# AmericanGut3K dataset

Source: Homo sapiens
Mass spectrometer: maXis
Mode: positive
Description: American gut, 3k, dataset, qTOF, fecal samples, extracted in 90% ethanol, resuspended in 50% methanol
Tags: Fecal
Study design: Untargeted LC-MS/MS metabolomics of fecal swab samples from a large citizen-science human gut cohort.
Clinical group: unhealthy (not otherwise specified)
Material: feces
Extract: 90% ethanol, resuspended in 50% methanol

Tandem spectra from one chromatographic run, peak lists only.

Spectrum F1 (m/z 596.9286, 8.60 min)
87.040 62; 177.111 113; 227.200 999; 228.203 192; 255.228 98; 310.311 146; 311.292 148; 577.463 82; 593.399 66; 595.421 86

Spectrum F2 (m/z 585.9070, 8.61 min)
89.059 60; 183.174 51; 227.199 999; 228.204 151; 309.276 42; 311.293 49; 582.405 112; 582.909 88; 583.427 110; 585.914 303

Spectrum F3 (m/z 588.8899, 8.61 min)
199.166 46; 227.200 999; 228.202 162; 255.233 48; 309.283 57; 311.297 42; 585.439 47; 585.911 133; 586.410 153; 588.887 206

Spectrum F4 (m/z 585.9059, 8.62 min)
199.168 41; 227.200 999; 228.203 117; 255.233 66; 283.264 39; 583.426 93; 583.936 33; 585.908 219

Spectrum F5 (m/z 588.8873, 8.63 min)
133.083 52; 199.169 100; 227.199 999; 228.203 285; 255.232 85; 585.428 86; 585.908 282; 586.407 132; 586.912 107; 588.889 514

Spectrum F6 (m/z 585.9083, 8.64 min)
89.058 38; 133.083 34; 183.171 49; 199.170 82; 227.200 999; 228.204 179; 283.266 34; 583.423 60; 583.929 39; 585.905 199

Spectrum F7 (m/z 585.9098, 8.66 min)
175.130 63; 199.169 46; 227.200 999; 228.202 196; 255.229 80; 283.261 67; 345.352 49; 583.431 50; 583.939 66; 585.909 276

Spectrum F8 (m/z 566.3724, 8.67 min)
199.167 50; 227.199 571; 228.202 135; 282.281 46; 283.265 60; 310.310 60; 563.894 55; 564.363 42; 564.409 75; 566.375 999

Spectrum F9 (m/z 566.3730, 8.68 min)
227.200 418; 228.202 120; 233.177 40; 282.276 92; 283.265 70; 310.311 41; 311.291 38; 563.892 56; 564.395 64; 566.373 999

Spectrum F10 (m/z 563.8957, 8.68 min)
199.172 91; 227.199 999; 228.204 158; 255.229 133; 282.280 132; 283.263 123; 310.312 118; 561.335 140; 562.318 100; 563.894 255

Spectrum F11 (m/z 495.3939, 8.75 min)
98.982 999; 116.992 132; 156.990 32; 173.023 31; 255.232 46; 267.173 287; 435.359 197; 436.350 81; 457.327 34; 493.397 40

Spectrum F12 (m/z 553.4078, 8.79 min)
117.090 12; 157.126 13; 199.131 13; 203.139 11; 227.201 33; 228.204 14; 255.229 19; 283.271 15; 311.294 19; 553.409 999

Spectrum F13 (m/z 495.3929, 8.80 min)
98.983 999; 116.990 49; 267.171 153; 268.174 37; 435.363 190

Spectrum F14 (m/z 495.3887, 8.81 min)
80.978 30; 98.983 999; 116.991 82; 195.126 39; 267.172 157; 285.176 39; 435.361 176; 436.369 57; 457.342 72

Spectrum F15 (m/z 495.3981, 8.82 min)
98.983 999; 116.995 53; 155.002 35; 267.175 102; 435.265 33; 435.359 152; 436.360 38; 457.357 34

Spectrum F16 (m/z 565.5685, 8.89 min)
175.127 85; 281.295 156; 282.279 647; 283.276 146; 299.304 167; 309.324 95; 310.310 671; 311.310 139; 327.338 191; 565.568 999

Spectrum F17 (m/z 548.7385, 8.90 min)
117.088 303; 135.121 86; 137.103 89; 173.073 89; 175.132 999; 199.143 83; 227.203 89; 233.174 300; 407.302 89; 435.384 94

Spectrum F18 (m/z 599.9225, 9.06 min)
89.057 98; 227.201 999; 228.202 147; 234.168 72; 255.232 967; 256.236 151; 597.396 131; 597.448 106; 597.960 91; 599.928 451

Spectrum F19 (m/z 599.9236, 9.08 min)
117.090 95; 131.069 90; 199.169 85; 227.200 793; 228.207 149; 255.231 999; 256.238 187; 597.441 99; 597.951 132; 599.926 624

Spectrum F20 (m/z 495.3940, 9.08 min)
85.102 35; 87.042 55; 98.983 999; 116.994 33; 267.171 178; 435.356 180; 436.355 35

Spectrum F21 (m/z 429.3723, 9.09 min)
123.082 58; 135.081 64; 149.129 56; 163.113 102; 165.089 614; 167.069 100; 187.112 70; 219.139 78; 427.309 151; 429.374 999

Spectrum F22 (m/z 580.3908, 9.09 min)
117.090 86; 206.141 74; 227.197 233; 228.209 91; 255.230 247; 257.230 69; 283.263 83; 284.261 80; 577.908 91; 580.387 999

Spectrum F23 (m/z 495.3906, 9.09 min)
98.983 999; 116.994 76; 267.170 137; 268.178 37; 283.269 33; 435.358 274; 436.362 92

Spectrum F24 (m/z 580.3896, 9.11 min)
175.132 46; 215.142 58; 227.197 134; 228.201 82; 255.231 232; 283.266 241; 311.293 48; 577.905 92; 578.409 104; 580.391 999

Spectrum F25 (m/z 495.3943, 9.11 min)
87.042 40; 98.983 999; 116.992 115; 267.173 274; 435.361 212; 436.363 43

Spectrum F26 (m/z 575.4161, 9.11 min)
117.090 640; 165.094 157; 175.133 384; 176.803 135; 227.199 999; 233.174 171; 244.164 160; 255.230 155; 256.236 149; 573.390 290

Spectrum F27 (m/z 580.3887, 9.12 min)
117.089 190; 142.137 40; 175.128 60; 227.197 272; 244.167 44; 255.230 167; 283.264 179; 577.909 126; 578.415 79; 580.388 999

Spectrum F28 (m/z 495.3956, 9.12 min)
98.983 999; 116.994 67; 267.172 205; 435.360 240; 436.360 49

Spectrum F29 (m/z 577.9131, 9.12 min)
81.028 475; 115.073 238; 117.090 533; 175.134 376; 186.122 347; 227.201 999; 255.230 443; 283.264 206; 575.375 652; 576.384 504

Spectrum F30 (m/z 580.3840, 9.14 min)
81.030 234; 117.090 334; 227.208 281; 229.138 199; 233.178 176; 255.231 401; 283.264 644; 284.271 161; 367.361 182; 580.385 999

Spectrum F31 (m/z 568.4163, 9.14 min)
117.090 375; 175.132 346; 282.280 999; 299.305 160; 309.328 191; 310.310 712; 311.310 333; 327.335 186; 565.563 524; 566.574 471

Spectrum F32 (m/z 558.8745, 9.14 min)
87.041 131; 124.086 999; 125.092 97; 147.121 164; 183.170 103; 227.200 242; 255.236 109; 482.299 128; 557.360 125; 558.881 454

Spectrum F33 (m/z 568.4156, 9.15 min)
117.089 397; 146.113 257; 175.132 353; 227.199 268; 282.278 914; 299.307 290; 310.309 923; 327.336 320; 565.573 999; 566.572 516

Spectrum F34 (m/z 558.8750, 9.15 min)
87.043 191; 98.980 172; 117.090 155; 124.084 999; 125.090 241; 171.140 169; 367.357 291; 556.369 236; 556.450 222; 558.881 305

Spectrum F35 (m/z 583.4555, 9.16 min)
133.086 132; 175.132 147; 186.123 69; 283.263 113; 284.268 87; 580.389 391; 580.888 159; 581.413 76; 581.442 78; 583.453 999

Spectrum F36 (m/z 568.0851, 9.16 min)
117.090 558; 175.132 314; 227.203 183; 282.279 919; 299.307 243; 310.311 999; 311.315 484; 327.335 256; 565.565 955; 566.572 496

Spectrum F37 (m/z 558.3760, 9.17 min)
87.043 226; 117.089 114; 124.086 999; 177.107 110; 311.302 114; 328.209 103; 367.356 142; 515.316 135; 555.436 129; 558.373 623

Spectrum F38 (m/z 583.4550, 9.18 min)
81.031 44; 117.089 82; 157.099 35; 175.131 92; 186.126 38; 283.263 60; 371.251 42; 580.393 86; 581.440 999; 583.455 860

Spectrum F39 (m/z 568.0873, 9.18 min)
117.089 223; 137.103 143; 175.136 229; 281.294 362; 282.278 864; 299.303 240; 310.310 999; 311.312 389; 565.565 598; 566.565 321

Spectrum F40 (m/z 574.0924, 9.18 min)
81.027 114; 117.091 600; 175.131 335; 186.122 202; 187.124 110; 216.155 123; 227.200 999; 233.177 136; 571.402 184; 572.412 180

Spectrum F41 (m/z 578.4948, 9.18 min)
117.089 89; 175.133 56; 186.125 73; 227.200 999; 228.203 134; 233.175 81; 255.228 94; 283.264 81; 367.356 208; 576.484 78

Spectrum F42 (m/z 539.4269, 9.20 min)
87.042 85; 255.233 92; 282.278 245; 283.265 143; 284.262 50; 300.299 65; 419.187 50; 536.872 67; 537.544 185; 539.429 999

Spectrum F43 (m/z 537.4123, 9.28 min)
87.042 237; 185.144 91; 198.912 98; 255.232 101; 271.023 123; 282.280 481; 283.285 159; 311.295 93; 491.742 96; 537.414 999

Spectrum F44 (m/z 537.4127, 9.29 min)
87.045 92; 151.146 49; 185.929 52; 198.908 73; 255.228 55; 281.298 75; 282.280 148; 283.280 60; 435.360 58; 537.414 999

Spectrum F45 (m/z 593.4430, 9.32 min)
117.090 999; 175.133 682; 227.200 129; 233.171 253; 244.171 175; 311.288 146; 312.294 144; 429.278 146; 590.068 115; 591.464 117

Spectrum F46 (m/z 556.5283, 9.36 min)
124.085 301; 177.117 124; 227.202 224; 270.275 327; 520.509 149; 538.522 597; 539.522 197; 554.402 116; 554.437 143; 556.534 999

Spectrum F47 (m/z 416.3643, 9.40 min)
122.070 27; 150.066 90; 151.075 568; 152.078 38; 163.077 30; 164.087 28; 177.090 100; 191.106 158; 205.121 52; 416.364 999

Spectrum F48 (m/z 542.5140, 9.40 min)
95.085 93; 240.267 116; 252.268 255; 270.279 446; 271.282 154; 272.257 210; 506.498 180; 524.507 977; 525.512 335; 542.515 999

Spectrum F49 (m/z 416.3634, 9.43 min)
123.081 31; 150.069 31; 151.074 711; 152.076 67; 164.082 40; 177.092 120; 191.105 84; 205.122 74; 414.296 59; 416.366 999

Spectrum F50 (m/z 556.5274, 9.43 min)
87.044 210; 124.085 420; 227.202 181; 254.245 163; 284.292 415; 520.509 349; 538.520 766; 539.518 346; 554.419 231; 556.531 999

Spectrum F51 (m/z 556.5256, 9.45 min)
109.098 125; 124.087 720; 227.202 211; 284.295 227; 520.522 162; 538.517 884; 539.519 378; 553.447 146; 554.450 123; 556.532 999

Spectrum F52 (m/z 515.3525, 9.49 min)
98.982 208; 113.058 111; 195.093 111; 269.181 108; 410.211 114; 497.327 104; 512.504 125; 513.337 128; 513.522 111; 515.355 999

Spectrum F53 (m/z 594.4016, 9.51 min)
89.059 197; 178.115 155; 227.204 265; 255.229 165; 283.262 177; 309.324 162; 310.309 350; 311.299 332; 592.382 142; 594.405 999

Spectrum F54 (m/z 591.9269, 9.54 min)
85.102 450; 183.170 362; 227.199 999; 283.265 905; 284.267 225; 289.695 306; 310.305 337; 311.331 231; 312.300 462; 589.349 343

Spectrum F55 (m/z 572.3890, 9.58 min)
227.202 265; 266.272 97; 284.294 161; 534.528 69; 535.534 66; 552.535 397; 553.532 132; 569.319 90; 570.432 125; 570.545 999

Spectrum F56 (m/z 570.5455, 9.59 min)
99.081 194; 227.200 399; 266.287 288; 284.290 228; 312.301 278; 534.527 335; 552.536 446; 553.538 255; 568.567 476; 570.546 999

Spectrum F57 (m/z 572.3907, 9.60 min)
227.202 204; 284.294 410; 525.269 105; 534.527 218; 552.536 434; 553.535 160; 569.308 170; 569.469 132; 570.545 999; 572.389 657

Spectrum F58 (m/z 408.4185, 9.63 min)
85.099 68; 95.085 63; 135.114 65; 156.139 147; 171.117 57; 226.132 79; 235.116 52; 322.030 46; 324.322 82; 408.419 999

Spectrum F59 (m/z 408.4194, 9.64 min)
95.085 49; 98.968 41; 151.100 31; 156.135 112; 183.116 33; 223.096 53; 308.334 34; 324.325 34; 325.319 33; 408.422 999

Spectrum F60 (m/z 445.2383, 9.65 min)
140.038 87; 146.106 141; 195.119 151; 213.949 87; 396.399 121; 398.366 81; 399.233 259; 443.293 246; 443.324 383; 445.238 999

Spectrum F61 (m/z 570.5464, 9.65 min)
227.200 103; 266.285 97; 284.295 270; 285.299 45; 534.533 93; 535.527 47; 552.536 404; 553.540 241; 567.466 68; 570.548 999

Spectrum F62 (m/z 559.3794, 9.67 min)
124.085 308; 161.902 95; 203.126 142; 284.299 76; 295.073 87; 299.144 79; 427.887 87; 556.374 90; 557.370 158; 559.383 999

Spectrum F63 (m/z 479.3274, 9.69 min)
87.044 76; 98.983 999; 116.994 99; 213.162 85; 267.170 133; 268.172 130; 283.170 109; 435.361 142; 475.125 76; 479.329 329

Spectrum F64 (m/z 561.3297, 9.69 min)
124.085 288; 126.068 61; 137.110 81; 169.199 61; 204.156 75; 311.294 85; 515.317 67; 559.384 999; 559.526 112; 561.336 481

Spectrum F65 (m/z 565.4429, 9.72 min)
114.137 111; 227.201 116; 282.274 378; 310.310 245; 311.290 262; 562.293 161; 562.323 195; 563.324 148; 563.386 247; 565.446 999

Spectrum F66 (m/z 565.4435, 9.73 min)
93.044 71; 175.092 84; 282.276 219; 309.327 90; 310.320 100; 311.291 129; 448.138 65; 562.331 109; 563.367 124; 565.445 999

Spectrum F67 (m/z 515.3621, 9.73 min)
85.100 657; 164.047 552; 171.130 788; 252.043 920; 284.296 999; 347.112 605; 448.318 867; 467.358 710; 512.342 736; 513.346 526

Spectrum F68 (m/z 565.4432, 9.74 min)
228.196 41; 251.239 43; 282.281 139; 299.304 40; 310.243 46; 310.312 122; 311.289 53; 563.326 63; 563.382 90; 565.446 999

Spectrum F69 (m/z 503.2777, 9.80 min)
149.129 237; 357.175 326; 384.859 178; 411.278 188; 445.313 208; 457.284 524; 461.381 317; 495.285 317; 501.332 999; 501.387 633

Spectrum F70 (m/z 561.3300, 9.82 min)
175.090 84; 199.143 64; 235.215 69; 283.157 72; 457.296 96; 516.324 121; 559.169 72; 559.384 999; 559.526 123; 559.739 72

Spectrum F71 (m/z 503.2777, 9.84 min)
179.112 766; 203.102 743; 247.165 720; 255.242 860; 261.718 952; 327.770 766; 357.198 743; 399.233 999; 457.288 720; 458.421 720

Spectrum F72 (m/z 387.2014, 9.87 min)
177.114 91; 283.150 57; 341.195 103; 344.982 124; 371.232 72; 372.234 91; 383.369 57; 385.279 154; 385.359 63; 387.200 999

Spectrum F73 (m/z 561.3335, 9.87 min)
171.142 84; 193.165 121; 283.249 65; 335.249 65; 431.119 90; 469.324 121; 513.354 104; 515.331 112; 559.380 999; 559.545 90

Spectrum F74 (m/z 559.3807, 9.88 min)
87.037 59; 97.855 109; 120.040 62; 124.085 173; 203.127 76; 254.283 69; 457.271 107; 556.408 95; 557.370 147; 559.380 999

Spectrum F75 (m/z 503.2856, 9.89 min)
193.126 47; 399.240 96; 457.273 109; 459.198 34; 501.310 87; 501.347 100; 503.286 999

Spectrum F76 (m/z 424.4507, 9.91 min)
108.984 56; 142.828 106; 227.202 61; 228.232 106; 239.150 66; 275.200 56; 296.122 45; 383.104 61; 422.372 68; 424.452 999

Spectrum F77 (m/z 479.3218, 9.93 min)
89.059 94; 98.982 254; 160.958 98; 227.195 104; 311.160 133; 317.242 94; 364.184 104; 421.178 185; 477.400 127; 479.325 999

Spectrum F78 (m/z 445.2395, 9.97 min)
161.082 64; 341.186 33; 355.214 46; 357.210 44; 384.187 54; 387.196 73; 399.242 141; 443.296 288; 443.333 131; 445.241 999

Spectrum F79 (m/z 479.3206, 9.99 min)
98.984 280; 116.998 81; 133.087 69; 221.143 62; 230.018 62; 267.173 85; 437.374 100; 442.211 71; 465.340 109; 479.326 999

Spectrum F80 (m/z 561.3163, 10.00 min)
125.021 68; 282.282 66; 401.212 74; 438.189 61; 513.608 66; 515.362 76; 558.362 104; 558.514 66; 559.383 999; 559.517 199

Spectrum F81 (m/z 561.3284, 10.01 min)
87.043 71; 124.088 112; 281.313 83; 448.049 71; 557.908 75; 558.466 71; 559.296 135; 559.379 928; 559.502 73; 561.324 999

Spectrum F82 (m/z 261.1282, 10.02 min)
90.980 85; 203.140 88; 220.134 77; 244.142 54; 261.130 999

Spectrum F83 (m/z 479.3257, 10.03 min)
98.983 453; 142.946 97; 177.108 71; 201.020 91; 227.202 84; 311.126 81; 459.279 78; 465.370 94; 476.264 81; 479.327 999

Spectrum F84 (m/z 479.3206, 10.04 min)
98.907 136; 98.982 352; 124.934 84; 142.948 68; 178.171 136; 267.154 116; 311.294 68; 435.362 113; 476.291 100; 479.327 999

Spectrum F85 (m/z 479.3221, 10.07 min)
81.073 106; 85.099 85; 98.983 275; 126.945 82; 177.168 90; 227.199 111; 262.223 85; 311.127 206; 435.364 122; 479.324 999

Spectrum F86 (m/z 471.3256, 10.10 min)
85.099 46; 171.134 49; 212.238 49; 253.139 47; 345.128 57; 354.154 51; 430.809 38; 469.248 42; 469.317 44; 471.330 999

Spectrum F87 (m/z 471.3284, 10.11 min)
123.116 97; 191.011 97; 203.126 97; 241.051 62; 304.258 80; 304.982 74; 423.360 82; 427.313 68; 469.332 85; 471.329 999

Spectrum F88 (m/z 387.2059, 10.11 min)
121.097 202; 147.099 211; 177.108 279; 191.180 259; 290.300 298; 341.197 413; 342.198 432; 385.016 250; 385.253 999; 385.348 221

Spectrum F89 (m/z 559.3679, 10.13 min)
167.182 469; 203.119 530; 407.290 454; 457.270 515; 493.770 545; 502.496 454; 515.322 999; 556.273 454; 556.354 848; 557.435 802

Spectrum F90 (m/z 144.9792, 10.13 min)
107.238 33; 121.964 999; 131.961 227; 144.983 320

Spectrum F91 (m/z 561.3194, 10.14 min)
227.201 89; 241.183 81; 255.208 95; 256.128 89; 320.190 86; 333.172 117; 413.285 86; 559.380 999; 559.515 239; 561.322 999

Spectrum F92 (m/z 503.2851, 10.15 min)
89.053 64; 273.250 87; 274.157 60; 419.968 58; 457.278 115; 478.005 64; 500.374 64; 501.293 110; 501.327 83; 503.285 999

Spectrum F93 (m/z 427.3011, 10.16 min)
86.105 73; 90.975 73; 165.092 94; 171.138 120; 215.145 56; 378.756 59; 383.365 59; 425.197 85; 425.295 105; 427.304 999

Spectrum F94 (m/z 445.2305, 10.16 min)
107.071 226; 160.005 189; 205.095 214; 256.228 214; 383.407 126; 399.233 182; 400.240 138; 410.248 239; 443.301 999; 443.327 628

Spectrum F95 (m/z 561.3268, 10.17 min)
310.331 84; 457.277 135; 515.309 177; 537.204 86; 558.512 119; 559.266 137; 559.318 84; 559.384 999; 559.527 272; 561.330 980

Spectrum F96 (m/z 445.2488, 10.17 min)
196.949 158; 280.202 110; 341.193 122; 399.242 274; 400.239 390; 442.450 128; 443.297 999; 443.325 518

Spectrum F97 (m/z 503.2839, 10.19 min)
131.032 86; 233.154 101; 293.237 81; 455.974 86; 458.283 121; 458.353 83; 482.352 92; 501.307 118; 501.388 155; 503.285 999

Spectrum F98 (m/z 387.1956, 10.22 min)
123.116 59; 133.085 45; 220.041 74; 242.957 64; 249.077 43; 281.056 52; 340.345 62; 341.199 62; 385.257 316; 387.199 999

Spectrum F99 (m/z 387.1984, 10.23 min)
141.058 62; 341.198 193; 342.174 80; 342.199 54; 348.972 64; 371.231 108; 385.198 51; 385.255 348; 387.203 999

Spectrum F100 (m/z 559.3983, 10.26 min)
87.042 999; 125.096 435; 180.114 387; 204.136 484; 227.202 387; 350.999 387; 515.311 709; 519.762 387; 556.379 790; 557.448 596

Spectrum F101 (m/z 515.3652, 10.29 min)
194.090 999; 374.176 656; 383.163 656; 403.197 656; 429.188 913; 453.363 713; 463.363 656; 483.672 685; 489.799 799; 492.222 656

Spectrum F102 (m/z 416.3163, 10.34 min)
76.042 134; 81.071 75; 122.106 95; 135.112 92; 188.158 73; 189.165 95; 201.172 75; 323.273 125; 341.280 101; 416.317 999

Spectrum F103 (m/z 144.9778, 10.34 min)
121.965 999; 123.959 37; 131.962 164; 144.981 405

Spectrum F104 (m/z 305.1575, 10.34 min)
162.997 75; 165.129 75; 247.169 60; 303.098 114; 303.133 111; 305.158 999

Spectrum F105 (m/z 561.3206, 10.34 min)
265.254 75; 282.274 197; 345.866 81; 504.295 86; 515.317 137; 558.366 92; 558.417 59; 559.384 808; 559.520 205; 561.326 999

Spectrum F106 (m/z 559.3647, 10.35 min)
87.041 999; 161.111 341; 203.128 294; 307.192 306; 399.157 341; 411.269 329; 515.321 541; 553.495 411; 556.365 858; 557.439 353

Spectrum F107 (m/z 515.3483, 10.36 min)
87.047 85; 89.058 54; 163.123 52; 171.131 58; 197.047 54; 369.221 50; 495.278 48; 495.870 85; 497.228 46; 515.353 999

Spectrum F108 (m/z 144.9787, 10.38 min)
80.940 38; 121.966 999; 131.963 152; 144.978 203

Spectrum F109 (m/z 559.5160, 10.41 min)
87.041 32; 141.167 18; 291.215 16; 496.837 17; 515.314 21; 527.524 16; 556.366 21; 556.443 29; 557.367 42; 559.519 999

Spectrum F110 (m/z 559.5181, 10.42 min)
88.044 9; 287.246 11; 414.104 11; 482.753 10; 515.320 20; 517.002 16; 536.886 10; 556.348 10; 557.361 24; 559.518 999

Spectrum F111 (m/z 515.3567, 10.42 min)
259.119 40; 300.721 62; 381.801 49; 417.281 106; 423.109 77; 470.307 89; 490.239 114; 497.335 45; 513.335 82; 515.360 999

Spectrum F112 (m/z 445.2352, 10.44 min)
227.992 394; 264.105 295; 290.815 324; 301.147 225; 399.242 704; 442.448 352; 442.715 478; 443.216 450; 443.259 999; 443.334 563

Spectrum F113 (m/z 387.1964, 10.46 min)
122.960 66; 172.037 57; 268.181 78; 283.178 75; 285.130 69; 371.240 101; 372.222 98; 385.253 537; 385.287 221; 387.201 999

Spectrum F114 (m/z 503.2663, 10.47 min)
134.087 405; 148.995 405; 399.229 825; 415.229 304; 419.217 333; 437.229 304; 457.272 927; 501.272 999; 501.307 290; 501.344 405

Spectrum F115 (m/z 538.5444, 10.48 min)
119.087 31; 255.235 48; 281.292 179; 282.219 31; 282.280 999; 283.281 242; 299.305 286

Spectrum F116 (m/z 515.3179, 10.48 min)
273.243 277; 303.199 338; 310.814 323; 345.021 323; 345.081 292; 432.752 507; 472.217 323; 496.587 354; 512.371 999; 513.324 646

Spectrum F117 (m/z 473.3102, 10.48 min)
267.181 59; 305.089 77; 315.089 72; 409.215 44; 459.270 66; 471.333 999; 473.306 213

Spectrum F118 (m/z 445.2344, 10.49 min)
159.131 35; 211.058 30; 272.081 55; 284.153 34; 371.217 30; 399.238 113; 443.224 47; 443.289 135; 443.336 114; 445.240 999

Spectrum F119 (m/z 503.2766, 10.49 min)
168.071 65; 175.126 59; 203.177 77; 233.177 61; 421.817 54; 457.272 98; 475.867 54; 476.978 79; 501.367 46; 503.281 999

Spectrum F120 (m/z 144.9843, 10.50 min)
83.994 36; 116.970 35; 121.965 999; 131.960 205; 144.981 173

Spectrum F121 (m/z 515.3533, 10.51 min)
165.098 88; 278.028 71; 388.000 88; 430.990 142; 470.310 64; 476.784 59; 512.287 76; 513.335 150; 513.371 79; 515.356 999
